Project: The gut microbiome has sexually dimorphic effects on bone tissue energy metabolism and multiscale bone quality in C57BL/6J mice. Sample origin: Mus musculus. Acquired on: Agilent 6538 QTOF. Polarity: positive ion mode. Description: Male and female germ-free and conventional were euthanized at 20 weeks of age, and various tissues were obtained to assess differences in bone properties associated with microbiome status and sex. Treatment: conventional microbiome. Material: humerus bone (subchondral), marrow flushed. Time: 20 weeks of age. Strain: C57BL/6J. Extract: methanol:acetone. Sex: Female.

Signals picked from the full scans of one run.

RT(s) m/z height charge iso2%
853 289.155 9.8e2 - -
854 126.961 1.7e3 - -
854 1521.953 9.4e2 - -
856 138.097 7.4e3 - -
856 120.968 2.3e3 - -
856 198.909 2.0e3 - -
856 221.874 1.2e3 - -
856 1243.959 1.1e3 - -
857 126.965 1.4e3 - -
857 128.948 1.0e3 - -
857 298.887 8.1e2 - -
858 116.973 1.5e3 - -
858 218.915 1.5e3 - -
858 139.002 1.1e3 - -
860 158.972 2.2e3 - -
861 295.188 1.5e3 - -
861 106.062 1.5e3 - -
861 140.919 1.3e3 - -
862 318.871 9.0e2 - -
864 137.106 2.3e3 - -
864 114.951 2.2e3 - -
864 100.988 1.0e3 - -
864 109.987 7.8e2 - -
865 126.997 1.4e3 - -
865 324.886 1.0e3 - -
867 105.940 2.0e3 - -
867 126.124 2.0e3 - -
867 238.863 1.1e3 - -
868 220.875 1.4e3 - -
869 140.915 1.4e3 - -
871 215.124 1.6e3 - -
871 288.918 1.5e3 - -
872 126.957 1.9e3 - -
872 102.123 1.5e3 - -
872 381.291 1.2e3 - -
872 148.110 1.2e3 - -
872 130.155 1.1e3 - -
873 114.955 2.3e3 - -
875 217.103 4.1e3 - -
875 120.964 2.7e3 - -
875 220.932 1.8e3 - -
875 267.113 1.2e3 - -
875 1259.944 1.2e3 - -
876 294.896 1.9e3 - -
876 102.007 8.5e2 - -
877 130.982 1.2e3 - -
877 164.992 1.0e3 - -
879 166.128 1.8e3 - -
879 295.188 1.6e3 - -
880 126.961 2.1e3 - -
880 112.987 1.1e3 - -
881 237.869 1.2e3 - -
883 141.953 2.0e3 - -
883 152.901 1.3e3 - -
883 200.901 8.2e2 - -
884 288.918 2.1e3 - -
884 301.134 2.1e3 - -
884 243.936 1.1e3 - -
884 109.987 1.1e3 - -
886 305.154 1.7e3 - -
886 120.078 1.5e3 - -
886 160.176 1.4e3 - -
886 144.923 8.7e2 - -
887 221.874 1.3e3 - -
888 126.124 1.8e3 - -
888 198.909 1.7e3 - -
888 100.074 1.4e3 - -
888 236.851 1.3e3 - -
888 245.133 1.1e3 - -
890 158.976 1.7e3 - -
890 134.891 1.3e3 - -
890 132.099 1.2e3 - -
891 217.097 3.9e3 - -
892 102.127 1.3e3 - -
892 140.915 1.3e3 - -
894 128.948 1.3e3 - -
894 193.904 8.7e2 - -
895 220.880 1.9e3 - -
895 256.902 1.6e3 - -
895 218.915 1.1e3 - -
895 237.869 1.0e3 - -
895 126.997 8.0e2 - -
896 148.110 1.8e3 - -
896 142.945 1.7e3 - -
896 289.155 1.1e3 - -
898 114.951 1.7e3 - -
898 100.928 1.7e3 - -
898 212.140 1.2e3 - -
899 265.881 8.9e2 - -
902 205.905 2.4e3 - -
902 215.119 2.2e3 - -
902 141.957 1.4e3 - -
903 106.062 1.3e3 - -
903 324.886 1.0e3 - -
905 161.977 2.2e3 - -
905 152.901 9.7e2 - -
907 134.940 1.8e3 - -
909 120.964 2.6e3 - -
909 134.891 1.5e3 - -
910 175.915 1.6e3 - -
